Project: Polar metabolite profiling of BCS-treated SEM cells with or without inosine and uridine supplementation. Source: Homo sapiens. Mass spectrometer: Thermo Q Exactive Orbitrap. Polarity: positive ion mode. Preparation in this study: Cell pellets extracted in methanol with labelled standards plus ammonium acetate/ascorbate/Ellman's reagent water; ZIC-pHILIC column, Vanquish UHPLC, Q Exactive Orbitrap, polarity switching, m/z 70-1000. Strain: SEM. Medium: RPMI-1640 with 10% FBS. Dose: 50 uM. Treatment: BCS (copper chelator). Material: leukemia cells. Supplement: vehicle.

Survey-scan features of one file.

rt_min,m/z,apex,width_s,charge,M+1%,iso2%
6.40,423.092,2.2e5,14,-,-,-
6.40,129.064,2.1e5,15,-,-,-
6.40,167.034,1.9e5,27,-,-,-
6.40,73.028,1.7e5,27,-,-,-
6.40,422.337,1.7e5,80,-,-,-
6.40,194.113,1.7e5,12,-,-,-
6.40,515.120,1.6e5,18,-,-,-
6.40,377.088,1.6e5,13,-,-,-
6.40,199.060,1.5e5,46,-,-,-
6.40,349.039,1.4e5,14,-,-,-
6.40,506.257,1.4e5,68,-,-,-
6.40,570.457,1.2e5,28,-,-,-
6.40,438.221,1.2e5,37,-,-,-
6.40,121.065,1.0e5,10,-,-,-
6.41,262.092,4.5e5,28,-,-,-
6.41,171.075,3.9e5,14,-,-,-
6.41,173.081,3.8e5,18,-,-,-
6.41,119.034,3.7e5,20,-,-,-
6.41,327.103,3.2e5,20,-,-,-
6.41,173.044,3.2e5,10,-,-,-
6.41,488.358,2.9e5,188,-,-,-
6.41,213.123,2.7e5,31,-,-,-
6.41,116.104,2.3e5,29,-,-,-
6.41,85.028,2.2e5,15,-,-,-
6.41,91.054,2.2e5,32,-,-,-
6.41,101.023,2.1e5,22,-,-,-
6.41,198.089,1.8e5,15,-,-,-
6.41,151.097,1.7e5,81,-,-,-
6.41,71.939,1.4e5,18,-,-,-
6.41,390.139,1.3e5,7,-,-,-
6.41,164.092,1.3e5,29,-,-,-
6.41,314.146,1.2e5,74,-,-,-
6.41,74.060,1.2e5,26,-,-,-
6.41,398.142,1.1e5,10,-,-,-
6.41,137.060,1.1e5,12,-,-,-
6.43,308.133,3.3e5,16,-,-,-
6.43,450.170,2.1e5,18,-,-,-
6.43,533.131,2.0e5,20,-,-,-
6.43,271.062,1.8e5,28,-,-,-
6.43,71.013,1.7e5,20,-,-,-
6.43,280.162,1.7e5,65,-,-,-
6.43,245.078,1.6e5,16,-,-,-
6.43,129.092,1.6e5,17,-,-,-
6.43,500.082,1.4e5,22,-,-,-
6.43,797.623,1.3e5,50,-,-,-
6.45,288.076,1.9e5,22,-,-,-
6.45,325.124,1.8e5,21,-,-,-
6.45,720.588,1.3e5,20,-,-,-
6.47,234.097,8.3e5,49,-,-,-
6.47,367.049,5.5e5,27,-,-,-
6.47,270.102,2.9e5,72,-,-,-
6.47,185.044,2.4e5,18,-,-,-
6.47,168.069,1.9e5,42,-,-,-
6.47,492.096,1.8e5,22,-,-,-
6.47,366.053,1.7e5,23,-,-,-
6.47,166.086,1.4e5,61,-,-,-
6.47,769.555,1.2e5,15,-,-,-
6.47,307.113,1.1e5,42,-,-,-
6.47,125.090,1.0e5,8,-,-,-
6.47,533.388,9.6e4,10,-,-,-
6.49,814.462,3.0e5,28,1,64,-
6.49,680.479,2.3e5,124,-,-,-
6.49,198.185,2.1e5,112,-,-,-
6.49,498.167,1.5e5,19,-,-,-
6.49,290.057,1.4e5,65,-,-,-
6.49,400.305,1.3e5,19,-,-,-
6.51,144.102,3.0e5,28,-,-,-
6.51,251.185,2.7e5,89,-,-,-
6.51,422.129,1.2e5,12,-,-,-
6.51,153.091,1.0e5,30,-,-,-
6.51,186.124,9.9e4,27,-,-,-
6.53,253.104,4.8e5,116,-,-,-
6.53,385.128,3.6e5,20,-,-,-
6.53,181.050,1.3e5,23,-,-,-
6.53,368.099,1.2e5,12,-,-,-
6.53,160.097,1.1e5,58,-,-,-
6.53,795.607,1.1e5,8,-,-,-
6.53,205.097,1.0e5,7,-,-,-
6.53,333.299,9.6e4,13,-,-,-
6.55,211.169,2.3e5,113,-,-,-
6.55,202.082,1.5e5,13,-,-,-
6.55,139.039,1.5e5,22,-,-,-
6.55,155.107,1.3e5,41,-,-,-
6.55,328.109,1.2e5,27,-,-,-
6.55,350.326,1.2e5,58,-,-,-
6.55,502.244,1.1e5,19,-,-,-
6.55,345.021,1.1e5,8,-,-,-
6.55,468.389,9.6e4,8,-,-,-
6.55,259.044,7.2e4,10,-,-,-
6.57,246.001,7.1e5,27,-,-,-
6.57,329.047,5.0e5,28,-,-,-
6.57,150.128,2.8e5,106,-,-,-
6.57,170.081,1.3e5,13,-,-,-
6.59,173.092,6.9e5,19,-,-,-
6.59,249.108,3.6e5,19,-,-,-
6.59,247.129,3.5e5,21,-,-,-
6.59,244.129,2.2e5,17,-,-,-
6.59,163.075,2.0e5,89,-,-,-
6.59,256.092,1.7e5,39,-,-,-
6.59,200.165,1.6e5,79,-,-,-
6.59,215.053,1.6e5,13,-,-,-
6.59,428.384,1.4e5,63,-,-,-
6.59,116.038,1.2e5,17,-,-,-
6.59,112.076,1.1e5,17,-,-,-
6.59,123.040,1.0e5,26,-,-,-
6.61,116.067,2.7e5,26,-,-,-
6.61,681.482,1.1e5,29,-,-,-
6.61,368.315,1.1e5,36,-,-,-
6.61,274.274,8.0e4,9,-,-,-
6.63,193.159,1.7e5,72,-,-,-
6.63,385.073,1.4e5,16,-,-,-
6.63,311.108,1.1e5,28,-,-,-
6.63,748.617,1.1e5,63,-,-,-
6.67,252.071,2.1e5,26,-,-,-
6.68,277.089,2.9e5,34,-,-,-
6.68,144.138,1.3e5,72,-,-,-
6.68,279.118,1.2e5,17,-,-,-
6.68,213.160,1.1e5,33,-,-,-
6.68,125.071,1.1e5,21,-,-,-
6.68,150.113,1.0e5,35,-,-,-
6.68,251.047,8.5e4,16,-,-,-
6.68,188.128,7.6e4,10,-,-,-
6.70,227.103,2.9e5,63,-,-,-
6.70,175.148,1.2e5,16,-,-,-
6.70,174.128,1.0e5,19,-,-,-
6.70,247.088,9.3e4,14,-,-,-
6.70,256.227,8.9e4,10,-,-,-
6.72,186.076,4.2e5,19,-,-,-
6.72,149.027,3.3e5,16,-,-,-
6.72,112.087,2.5e5,6,-,-,-
6.72,130.086,1.7e5,43,-,-,-
6.72,202.180,1.2e5,70,-,-,-
6.72,158.081,1.2e5,22,-,-,-
6.72,175.123,1.0e5,9,-,-,-
6.72,286.249,9.5e4,10,-,-,-
6.72,388.254,8.8e4,12,-,-,-
6.72,176.139,8.5e4,10,-,-,-
6.74,344.090,4.0e5,16,-,-,-
6.74,212.164,3.0e5,106,-,-,-
6.74,167.057,2.2e5,19,-,-,-
6.74,168.049,1.9e5,22,-,-,-
6.74,302.243,1.4e5,66,-,-,-
6.74,174.063,1.4e5,15,-,-,-
6.74,506.257,1.1e5,8,-,-,-
6.74,665.464,9.6e4,13,-,-,-
6.76,140.071,1.9e5,16,-,-,-
6.76,816.643,9.1e4,9,-,-,-
6.78,154.044,3.0e5,21,-,-,-
6.78,362.120,1.3e5,12,-,-,-
6.78,785.587,1.3e5,63,-,-,-
6.78,379.086,1.1e5,14,-,-,-
6.78,251.076,1.0e5,34,-,-,-
6.80,235.092,1.5e5,36,-,-,-
6.80,428.130,1.4e5,10,-,-,-
6.80,172.116,1.0e5,43,-,-,-
6.80,431.079,9.1e4,14,-,-,-
6.80,396.199,8.2e4,10,-,-,-
6.82,203.103,3.1e5,22,-,-,-
6.82,248.076,2.8e5,46,-,-,-
6.82,813.683,2.2e5,97,-,-,-
6.82,438.159,2.0e5,14,-,-,-
6.82,809.586,1.4e5,38,-,-,-
6.82,171.064,1.4e5,14,-,-,-
6.82,406.132,1.3e5,16,-,-,-
6.82,337.329,1.0e5,39,-,-,-
6.84,275.073,6.8e5,44,-,-,-
6.84,285.013,3.3e5,14,-,-,-
6.84,366.115,2.3e5,13,-,-,-
6.84,666.131,2.1e5,16,-,-,-
6.84,137.035,1.7e5,20,-,-,-
6.84,365.107,1.6e5,48,-,-,-
6.84,548.504,1.4e5,63,-,-,-
6.84,329.086,1.2e5,23,-,-,-
6.84,537.192,9.5e4,12,-,-,-
6.86,173.021,7.2e5,15,-,-,-
6.86,185.056,6.2e5,23,-,-,-
6.86,762.593,5.7e5,96,-,-,-
6.86,703.573,4.3e5,87,-,-,-
6.86,98.984,4.1e5,15,-,-,-
6.86,216.087,2.5e5,53,-,-,-
6.86,89.035,1.9e5,28,-,-,-
6.86,441.057,1.8e5,12,-,-,-
6.86,155.010,1.4e5,15,-,-,-
6.86,569.062,1.2e5,8,-,-,-
6.86,230.066,1.1e5,36,-,-,-
6.86,273.000,1.1e5,6,-,-,-
6.86,262.064,1.0e5,10,-,-,-
6.86,305.110,9.2e4,7,-,-,-
6.86,87.399,8.6e4,22,-,-,-
6.88,413.062,3.1e5,13,-,-,-
6.88,167.045,3.0e5,23,-,-,-
6.88,156.072,2.3e5,44,-,-,-
6.88,156.066,1.7e5,49,-,-,-
6.88,155.045,1.5e5,46,-,-,-
6.88,772.583,1.2e5,57,-,-,-
6.88,371.315,1.1e5,50,-,-,-
6.88,87.623,1.0e5,70,-,-,-
6.88,121.069,9.1e4,14,-,-,-
6.90,322.009,1.4e5,9,-,-,-
6.90,345.081,1.4e5,45,-,-,-
